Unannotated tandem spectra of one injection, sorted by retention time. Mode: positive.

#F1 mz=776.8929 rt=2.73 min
213.122 [100] 365.218 [43] 217.116 [29] 721.367 [21] 506.309 [16] 460.217 [15] 169.098 [14] 266.152 [12] 314.174 [12] 671.365 [12] 217.078 [12] 167.111 [11] 655.285 [11] 141.104 [11] 195.112 [10] 351.250 [9] 721.879 [9] 628.232 [9] 670.847 [9] 665.303 [9] 204.082 [8] 371.092 [8]

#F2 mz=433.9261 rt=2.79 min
147.044 [100] 204.101 [47] 292.201 [30] 275.175 [18] 119.046 [12] 274.192 [7] 221.128 [4]

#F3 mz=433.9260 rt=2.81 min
147.044 [100] 204.102 [67] 292.203 [34] 275.174 [11] 119.047 [11] 274.186 [5] 374.053 [5] 221.129 [4] 314.797 [4] 158.974 [4] 157.092 [4] 266.146 [4] 390.940 [4] 86.095 [3] 337.096 [3] 419.129 [3] 390.836 [3]

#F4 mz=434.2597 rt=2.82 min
147.044 [100] 292.201 [45] 204.102 [30] 275.176 [11] 271.062 [10] 396.227 [8] 119.049 [8] 221.125 [7] 321.690 [6] 147.015 [5] 141.101 [5] 273.168 [5] 218.118 [5] 336.952 [5] 193.044 [4] 332.009 [4] 171.007 [4] 115.963 [4] 203.108 [4] 91.043 [4] 162.053 [4] 203.129 [4]

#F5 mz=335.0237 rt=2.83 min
255.063 [100] 335.022 [55] 199.075 [21] 120.079 [18] 256.042 [16] 261.171 [13] 257.065 [12] 305.731 [11] 166.057 [10] 255.030 [10] 287.950 [9] 311.981 [9] 136.948 [9] 314.118 [9] 227.066 [9] 105.032 [8] 324.151 [8] 150.065 [8] 166.090 [8] 111.081 [8] 178.126 [7] 255.004 [7]

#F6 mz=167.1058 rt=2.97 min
84.959 [100] 143.995 [21] 102.966 [18] 162.009 [17] 125.985 [16] 151.010 [11] 139.004 [10] 146.994 [9] 152.999 [9] 112.992 [9] 142.980 [8] 81.072 [7] 120.946 [7] 128.024 [7] 125.091 [7] 163.019 [7] 150.062 [5] 101.938 [5] 158.995 [4]

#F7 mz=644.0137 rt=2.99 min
644.006 [100] 484.788 [15] 329.062 [12] 364.441 [11] 501.978 [11] 313.043 [10] 582.487 [10] 390.969 [9] 442.779 [9] 460.881 [9] 509.152 [9] 627.747 [9] 318.010 [9] 325.962 [9] 337.958 [9] 351.985 [9] 444.066 [9] 560.099 [9] 582.006 [9] 520.936 [8] 521.921 [8] 346.160 [8]

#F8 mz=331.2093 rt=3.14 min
331.210 [100] 149.061 [35] 329.193 [12] 210.894 [5] 177.058 [4] 304.898 [4] 163.146 [4] 301.121 [4] 243.181 [4] 150.941 [4] 255.107 [4] 329.047 [4] 212.092 [4] 83.046 [4] 98.975 [3] 288.163 [3] 130.123 [3] 225.037 [3] 237.009 [3] 282.208 [3] 284.066 [3] 146.115 [3]

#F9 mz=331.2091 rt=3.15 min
331.209 [100] 149.059 [17] 329.197 [5] 306.899 [3] 301.118 [3] 308.049 [2] 232.044 [2] 265.084 [2] 86.098 [2] 155.099 [2] 163.039 [2] 214.096 [2] 264.937 [2] 328.187 [2] 136.011 [2] 149.134 [2] 185.053 [2] 252.996 [2] 254.989 [2] 270.100 [2] 317.175 [2] 178.026 [2]

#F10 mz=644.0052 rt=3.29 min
644.012 [100] 437.025 [13] 177.058 [12] 457.137 [12] 209.092 [12] 404.995 [12] 480.022 [11] 266.978 [11] 494.383 [11] 578.555 [11] 181.063 [10] 207.042 [10] 425.266 [10] 158.081 [10] 277.867 [10] 388.000 [10] 471.012 [10] 505.268 [10] 584.651 [10] 531.283 [9] 532.249 [9] 642.285 [9]

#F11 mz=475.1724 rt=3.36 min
299.138 [100] 475.169 [56] 300.145 [17] 197.108 [13] 255.106 [13] 211.121 [12] 340.330 [12] 285.122 [12] 271.772 [11] 428.133 [10] 355.169 [10] 430.422 [10] 119.002 [9] 358.209 [9] 431.958 [9] 174.090 [9] 387.651 [9] 419.957 [9] 427.745 [9] 166.016 [8] 226.107 [8] 339.060 [8]

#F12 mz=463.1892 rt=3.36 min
463.183 [100] 346.987 [8] 447.156 [6] 293.968 [6] 340.388 [6] 302.016 [6] 323.116 [6] 448.156 [5] 321.764 [5] 260.904 [5] 313.162 [5] 404.978 [5] 452.671 [5] 289.120 [5] 446.148 [5] 86.098 [5] 102.063 [5] 364.135 [5] 198.021 [4] 360.820 [4] 230.860 [4] 359.036 [4]

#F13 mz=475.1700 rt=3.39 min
299.140 [100] 225.104 [18] 300.134 [17] 271.147 [15] 208.064 [12] 264.110 [10] 136.918 [9] 137.032 [9] 438.178 [9] 458.203 [9] 284.106 [9] 288.917 [9] 301.967 [9] 170.095 [9] 268.074 [9] 269.917 [9] 439.055 [8] 281.131 [8] 211.127 [8] 327.102 [8] 412.402 [8] 154.932 [7]

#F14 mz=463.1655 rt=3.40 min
223.878 [100] 341.039 [100] 399.037 [86] 445.745 [86] 86.092 [81] 259.075 [81] 133.092 [78] 277.085 [78] 223.027 [76] 127.042 [73] 295.210 [73] 130.065 [70] 368.066 [70] 376.994 [70] 397.016 [70] 423.036 [70] 361.654 [68] 317.021 [65] 404.654 [65] 199.018 [62] 349.890 [62] 380.169 [62]

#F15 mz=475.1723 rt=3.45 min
299.142 [100] 212.129 [14] 165.965 [12] 163.042 [11] 239.113 [11] 453.006 [11] 257.150 [10] 429.915 [10] 109.065 [10] 466.212 [10] 190.107 [10] 240.126 [10] 253.136 [10] 382.145 [10] 387.850 [10] 286.778 [9] 336.060 [9] 170.094 [9] 282.041 [9] 299.097 [9] 305.051 [9] 219.071 [9]

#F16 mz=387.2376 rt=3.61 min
387.234 [100] 353.249 [42] 371.257 [41] 149.104 [18] 123.040 [17] 331.798 [17] 133.100 [16] 135.115 [16] 147.048 [16] 146.061 [16] 271.995 [15] 315.673 [15] 145.099 [14] 353.163 [14] 353.205 [14] 157.103 [13] 179.011 [13] 207.116 [13] 372.265 [13] 355.013 [12] 358.693 [12] 385.165 [12]

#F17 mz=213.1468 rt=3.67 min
213.147 [100] 143.995 [13] 125.987 [13] 207.984 [8] 195.094 [8] 182.043 [6] 149.059 [6] 165.123 [6] 183.042 [6] 195.030 [6] 149.133 [6] 105.031 [5] 162.005 [5] 172.010 [5] 190.961 [5] 123.122 [5] 128.028 [5] 150.124 [4] 116.003 [4] 133.102 [4]

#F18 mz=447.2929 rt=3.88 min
447.294 [100] 120.083 [11] 291.201 [8] 214.208 [8] 113.074 [8] 263.104 [8] 409.829 [7] 331.208 [7] 407.704 [7] 256.153 [7] 165.068 [7] 445.254 [7] 404.288 [6] 95.086 [6] 209.108 [6] 199.142 [6] 254.878 [6] 305.142 [6] 357.027 [6] 336.908 [6] 341.106 [6] 266.182 [5]

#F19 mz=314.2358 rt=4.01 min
149.060 [100] 314.236 [81] 85.028 [61] 273.146 [13] 177.199 [13] 150.059 [11] 190.986 [10] 171.143 [9] 191.024 [8] 224.132 [8] 312.254 [8] 267.062 [7] 139.038 [7] 237.069 [7] 238.108 [7] 84.044 [7] 83.086 [7] 222.128 [7] 250.940 [6] 123.114 [6] 237.089 [6] 213.205 [6]

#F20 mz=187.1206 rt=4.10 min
187.122 [100] 130.963 [9] 84.965 [9] 123.080 [8] 114.970 [8] 163.117 [8] 162.008 [7] 163.942 [7] 164.012 [7] 115.959 [6] 143.999 [6] 181.116 [6] 163.960 [6] 132.931 [5] 135.066 [5] 136.951 [5]

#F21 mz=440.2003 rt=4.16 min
177.056 [100] 178.058 [22] 151.080 [14] 384.307 [14] 307.091 [12] 395.900 [12] 231.163 [12] 416.728 [11] 313.023 [10] 418.152 [10] 415.003 [10] 165.090 [10] 308.062 [10] 351.081 [10] 191.106 [9] 267.182 [9] 400.998 [9] 273.128 [9] 242.132 [8] 117.093 [8] 263.119 [8] 437.749 [8]

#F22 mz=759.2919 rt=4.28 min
759.298 [100] 297.127 [24] 583.267 [21] 584.262 [16] 407.069 [16] 238.113 [15] 741.285 [12] 241.787 [10] 400.244 [10] 145.110 [10] 298.127 [10] 672.596 [9] 473.153 [9] 643.121 [9] 215.151 [9] 279.120 [9] 696.330 [9] 384.124 [8] 553.226 [8] 120.080 [8] 184.068 [8] 271.144 [8]

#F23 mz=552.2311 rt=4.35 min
529.219 [100] 413.238 [47] 511.204 [25] 493.193 [21] 512.206 [18] 530.218 [18] 431.248 [16] 395.227 [12] 414.237 [11] 449.265 [9] 531.219 [9] 547.216 [9] 357.275 [8] 396.223 [8] 513.208 [7] 429.129 [7] 529.123 [7] 425.267 [6] 534.233 [6] 283.118 [6] 528.417 [6] 269.105 [6]

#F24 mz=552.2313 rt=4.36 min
529.218 [100] 413.240 [50] 511.206 [46] 530.221 [36] 395.227 [30] 431.243 [29] 493.192 [17] 531.211 [15] 494.205 [14] 414.237 [13] 512.200 [12] 529.155 [10] 432.254 [8] 431.199 [7] 503.601 [6] 172.949 [6] 450.266 [6] 547.217 [5] 215.182 [5] 239.061 [5] 109.102 [5] 159.116 [5]

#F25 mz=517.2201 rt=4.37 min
142.938 [100] 371.139 [11] 385.027 [10] 378.953 [10] 299.980 [9] 77.020 [9] 203.181 [8] 211.152 [8] 398.196 [8] 422.976 [8] 491.953 [8] 135.115 [7] 354.281 [7] 357.281 [7] 479.037 [7] 331.176 [7] 514.372 [7] 324.165 [7] 424.252 [7] 433.252 [7] 478.983 [7] 217.086 [6]

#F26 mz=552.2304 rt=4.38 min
529.214 [100] 413.235 [37] 431.250 [34] 530.216 [34] 493.196 [27] 511.204 [26] 395.227 [25] 531.215 [17] 414.242 [16] 494.199 [14] 512.201 [11] 432.246 [11] 552.230 [10] 190.955 [7] 517.039 [7] 251.098 [6] 449.261 [6] 135.122 [5] 270.110 [5] 401.369 [5] 201.169 [5] 529.120 [5]

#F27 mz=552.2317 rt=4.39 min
529.215 [100] 530.216 [27] 413.236 [19] 493.195 [19] 511.207 [17] 431.252 [12] 531.213 [11] 512.204 [10] 395.231 [9] 414.239 [8] 552.228 [7] 432.247 [5] 449.262 [5] 411.226 [4] 269.107 [4] 172.942 [4] 163.149 [3] 513.222 [3]

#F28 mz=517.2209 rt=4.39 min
142.939 [100] 517.225 [28] 451.982 [9] 252.175 [7] 317.205 [7] 445.300 [7] 181.015 [7] 133.102 [7] 487.553 [7] 167.109 [6] 140.067 [6] 239.922 [6] 287.099 [6] 482.092 [6] 301.129 [6] 338.119 [6] 202.174 [5] 267.171 [5] 300.837 [5] 177.007 [5] 257.124 [5] 326.103 [5]

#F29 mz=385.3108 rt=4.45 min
385.307 [100] 173.134 [21] 129.090 [13] 121.099 [13] 201.163 [12] 223.177 [10] 255.154 [10] 357.254 [10] 145.051 [9] 175.151 [9] 95.083 [9] 123.114 [9] 262.972 [9] 324.118 [9] 344.107 [9] 363.852 [9] 209.130 [8] 135.120 [8] 289.882 [8] 113.093 [7] 119.087 [7] 141.096 [7]

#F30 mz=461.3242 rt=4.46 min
461.322 [100] 260.030 [8] 439.096 [8] 392.279 [7] 349.032 [6] 419.067 [6] 148.060 [6] 159.109 [6] 267.052 [6] 459.225 [6] 373.257 [6] 424.961 [6] 149.131 [5] 309.175 [5] 447.280 [5] 449.300 [5] 188.151 [5] 345.149 [5] 368.262 [5] 94.072 [5] 110.023 [5] 197.126 [5]

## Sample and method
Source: Homo sapiens
MS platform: impact
Time: day 12
Extract: ethanol-water (9:1)
Method: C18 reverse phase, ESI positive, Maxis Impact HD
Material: feces
Clinical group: healthy
Study: Malawi Legume Study
Accession: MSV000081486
